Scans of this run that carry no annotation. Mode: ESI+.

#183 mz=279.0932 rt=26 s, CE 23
[279.0932, 100]
[202.0890, 6]
[67.9541, 3]
[239.8918, 3]
[103.0669, 3]
[66.0475, 3]

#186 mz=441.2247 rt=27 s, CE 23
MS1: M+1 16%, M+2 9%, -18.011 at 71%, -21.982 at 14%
[441.2250, 100]
[52.5550, 4]
[262.9408, 4]
[76.8406, 4]
[171.6221, 4]
[218.7321, 4]
[75.4182, 4]
[97.3385, 3]
[269.4041, 3]
[72.0675, 3]
[144.5620, 3]
[309.4020, 3]
[61.7230, 3]
[50.3951, 3]
[185.6511, 3]
[85.3109, 3]
[297.4896, 3]

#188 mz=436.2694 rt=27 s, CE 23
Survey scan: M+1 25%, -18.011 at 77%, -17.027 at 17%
[141.0283, 100]
[75.2972, 86]
[87.0334, 85]
[289.9017, 79]
[237.5088, 78]
[50.7049, 75]
[128.3617, 74]
[67.2482, 73]
[86.2523, 67]
[208.2891, 66]

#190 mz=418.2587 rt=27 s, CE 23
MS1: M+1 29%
[396.4287, 100]
[128.0805, 96]
[311.9098, 96]
[159.8114, 93]
[333.3513, 89]
[197.8388, 85]

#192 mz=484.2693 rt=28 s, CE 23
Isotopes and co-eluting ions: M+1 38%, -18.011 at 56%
[484.2744, 100]
[228.9698, 74]
[202.0892, 74]
[323.0785, 37]
[426.3572, 37]
[387.9406, 35]
[72.8820, 35]
[197.9810, 34]
[396.7440, 34]

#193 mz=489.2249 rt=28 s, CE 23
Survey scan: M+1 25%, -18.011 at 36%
[489.2250, 100]
[203.0820, 9]
[228.9617, 6]
[418.9909, 6]
[439.8055, 5]
[280.2528, 5]
[400.9845, 5]
[52.9028, 5]
[96.9894, 5]

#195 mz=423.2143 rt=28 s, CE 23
[423.2143, 100]
[363.7887, 34]
[381.7997, 13]
[228.9680, 11]
[117.9850, 7]
[57.0274, 6]
[289.2132, 6]

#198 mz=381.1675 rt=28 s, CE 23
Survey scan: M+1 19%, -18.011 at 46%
[381.1669, 100]
[92.8988, 6]
[66.0305, 6]

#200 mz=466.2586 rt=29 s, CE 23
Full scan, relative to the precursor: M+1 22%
[146.9128, 100]
[67.9469, 100]
[332.1521, 98]
[228.1109, 92]

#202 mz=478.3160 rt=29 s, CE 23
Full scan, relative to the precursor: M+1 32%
[420.6912, 100]
[172.8157, 95]
[214.9338, 88]
[68.8945, 80]
[95.0990, 77]

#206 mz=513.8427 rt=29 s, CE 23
[202.0658, 100]
[228.9612, 81]
[420.4452, 63]
[77.9730, 58]
[320.8794, 56]
[223.8507, 56]
[431.0626, 51]

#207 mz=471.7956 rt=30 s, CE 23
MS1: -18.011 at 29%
[270.0392, 100]
[213.1123, 86]
[220.8083, 80]
[85.9613, 74]

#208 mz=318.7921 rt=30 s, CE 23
[202.0777, 100]
[228.9641, 26]
[88.9783, 25]
[151.0673, 20]
[149.9459, 17]

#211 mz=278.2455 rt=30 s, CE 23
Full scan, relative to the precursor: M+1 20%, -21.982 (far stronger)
[202.0779, 100]
[278.2463, 60]
[97.0289, 22]
[140.9847, 20]
[94.9141, 19]
[237.2264, 18]

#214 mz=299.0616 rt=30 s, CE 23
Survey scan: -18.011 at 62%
[202.0779, 100]
[225.1273, 30]
[299.0630, 21]
[103.9634, 17]
[96.0071, 16]
[212.0425, 16]
[208.9097, 16]
[117.1339, 16]

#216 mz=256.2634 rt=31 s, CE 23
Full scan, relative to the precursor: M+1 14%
[256.2633, 100]
[202.0776, 1]

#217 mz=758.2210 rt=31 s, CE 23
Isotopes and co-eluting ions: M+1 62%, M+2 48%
[299.0617, 100]
[503.1071, 68]
[429.0890, 60]
[281.0510, 44]
[355.0699, 44]
[415.0371, 40]
[359.0285, 38]
[239.0947, 18]
[202.0782, 17]
[221.0848, 14]
[341.0186, 14]
[149.0451, 11]
[167.0558, 7]
[225.0436, 6]
[758.2210, 6]
[295.1033, 5]
[369.1208, 5]
[552.8510, 5]
[418.9260, 4]
[505.9629, 4]
[219.9108, 4]
[259.2172, 4]
[299.0403, 4]
[550.3265, 4]
[80.1055, 4]
[102.1113, 3]

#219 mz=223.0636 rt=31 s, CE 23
[223.0637, 100]
[202.0777, 64]
[129.0114, 13]
[93.8760, 11]
[138.0157, 11]

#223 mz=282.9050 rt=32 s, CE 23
[202.0777, 100]
[228.9730, 73]
[228.9570, 46]
[168.0143, 19]
[240.0351, 16]
[142.9412, 16]
[271.7321, 15]

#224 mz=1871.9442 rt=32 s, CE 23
[202.0777, 100]
[294.2102, 23]
[735.9492, 22]
[215.1166, 22]
[1520.9911, 21]
[467.5816, 21]
[551.5131, 21]
[553.3632, 21]
[1792.2832, 21]
[190.0191, 21]
[476.3869, 21]
[634.1328, 20]
[591.2700, 19]
[387.3661, 19]
[364.7448, 19]
[299.9314, 19]
[261.9059, 17]

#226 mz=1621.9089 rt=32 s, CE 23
[202.0780, 100]
[569.7744, 21]
[233.3772, 20]
[341.7306, 19]
[1547.6868, 19]
[839.6505, 19]
[859.0425, 18]
[742.5172, 18]
[1213.2421, 17]

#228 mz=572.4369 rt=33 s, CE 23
[228.9654, 100]
[175.6918, 79]
[379.9402, 74]
[68.4643, 65]
[129.3335, 64]
[104.2263, 64]
[74.8273, 63]
[91.5603, 61]
[75.7277, 56]

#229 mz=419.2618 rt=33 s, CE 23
[228.9595, 100]
[228.9745, 95]
[363.1721, 65]
[365.4428, 58]
[335.0927, 55]
[58.0886, 45]

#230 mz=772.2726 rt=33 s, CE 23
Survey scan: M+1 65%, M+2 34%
[228.9631, 100]
[295.1044, 75]
[158.1537, 58]
[256.2909, 54]
[80.9481, 53]
[320.6549, 49]
[120.9797, 48]
[190.9952, 42]

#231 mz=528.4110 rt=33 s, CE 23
[228.9649, 100]
[138.1947, 64]
[106.4047, 62]
[67.4940, 58]
[74.5016, 57]
[229.7856, 54]
[122.2171, 53]
[61.7020, 53]
[117.1590, 50]
[121.2213, 47]

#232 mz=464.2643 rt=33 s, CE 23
[88.9781, 100]
[91.1171, 95]
[86.0555, 83]
[185.0751, 78]
[108.9262, 77]
[113.1197, 74]
[231.9341, 73]

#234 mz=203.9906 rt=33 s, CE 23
[203.9906, 100]
[88.9783, 28]
[57.9281, 12]
[76.0997, 11]

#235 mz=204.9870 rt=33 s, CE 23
[204.9870, 100]
[88.9782, 25]
[202.0890, 22]
[102.9397, 12]
[74.0834, 11]
[70.0708, 11]
[53.9998, 11]
[127.0345, 10]

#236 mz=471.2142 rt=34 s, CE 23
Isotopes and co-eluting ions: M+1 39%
[471.2143, 100]
[118.8592, 12]
[52.9730, 12]
[394.3900, 11]
[409.2160, 11]
[55.8942, 11]
[95.1303, 11]
[94.0287, 11]
[396.8273, 10]

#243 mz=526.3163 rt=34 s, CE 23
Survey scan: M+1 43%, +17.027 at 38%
[137.8697, 100]
[83.0052, 100]
[450.0433, 97]
[337.0027, 93]

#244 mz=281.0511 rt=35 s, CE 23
[281.0508, 100]
[202.0891, 45]
[214.9227, 24]
[69.9372, 24]
[186.7803, 24]
[73.9714, 21]
[114.0192, 21]
[134.0540, 20]

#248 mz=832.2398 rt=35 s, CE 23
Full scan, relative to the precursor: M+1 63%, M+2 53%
[355.0697, 100]
[299.0619, 27]
[228.9681, 18]
[221.0847, 17]
[415.0376, 12]
[281.0507, 11]
[429.0873, 10]
[239.0954, 10]
[107.9671, 8]
[120.8893, 6]
[205.8467, 6]
[108.1444, 5]
[299.1046, 5]
[498.8102, 5]
[175.9379, 5]
[484.3347, 5]
[121.8914, 5]
[104.0553, 5]
[592.9058, 5]
[115.0389, 5]

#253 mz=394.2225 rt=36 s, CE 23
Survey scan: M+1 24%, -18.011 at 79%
[228.9670, 100]
[83.0844, 73]
[119.1493, 71]

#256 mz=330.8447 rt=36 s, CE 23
[202.0657, 100]
[139.4430, 64]
[158.6764, 63]
[55.1273, 55]
[52.8515, 55]
[197.6420, 53]
[63.6863, 53]
[61.0631, 52]
[51.6050, 52]
[79.5122, 50]
[118.6718, 48]

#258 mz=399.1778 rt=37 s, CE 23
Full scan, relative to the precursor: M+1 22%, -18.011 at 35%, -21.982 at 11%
[399.1776, 100]
[202.0657, 4]
[228.9716, 3]
[228.9599, 3]
[134.1169, 2]
[102.1391, 2]
[72.0991, 2]
[112.9234, 2]

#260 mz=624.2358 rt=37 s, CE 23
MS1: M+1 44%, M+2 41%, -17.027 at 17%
[467.4289, 100]
[116.0053, 90]
[597.2101, 85]
[556.6268, 85]
[436.3704, 79]
[271.7992, 72]

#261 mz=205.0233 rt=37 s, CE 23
[205.0232, 100]
[202.0891, 16]
[88.9782, 10]
[90.9762, 8]
[77.9682, 8]
[182.2242, 8]

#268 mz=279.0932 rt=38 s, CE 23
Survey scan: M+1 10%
[279.0933, 100]
[202.0891, 6]
[204.8479, 3]
[64.9523, 3]
[126.9451, 3]
[254.2602, 3]

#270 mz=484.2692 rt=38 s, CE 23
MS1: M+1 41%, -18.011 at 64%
[484.2739, 100]
[228.9665, 27]
[57.9388, 22]
[298.2336, 21]
[352.9171, 21]
[132.0691, 21]
[149.9256, 20]
[261.7485, 19]

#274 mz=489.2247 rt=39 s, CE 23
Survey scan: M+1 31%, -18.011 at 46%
[489.2256, 100]
[202.0890, 14]
[400.9872, 9]
[284.2644, 8]
[82.1152, 8]
[438.9182, 7]
[198.9494, 6]
[317.1950, 6]

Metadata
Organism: Homo sapiens
MS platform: Thermo Orbitrap Exploris 240
Preparation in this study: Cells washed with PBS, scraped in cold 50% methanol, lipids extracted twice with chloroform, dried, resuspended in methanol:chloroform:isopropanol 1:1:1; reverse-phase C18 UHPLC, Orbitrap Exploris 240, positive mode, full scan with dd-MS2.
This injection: strain: HFF-hTERT fibroblasts; time: 24 hours post infection; material: cultured fibroblast cells; treatment: mock infection; infection status: Uninfected
Title: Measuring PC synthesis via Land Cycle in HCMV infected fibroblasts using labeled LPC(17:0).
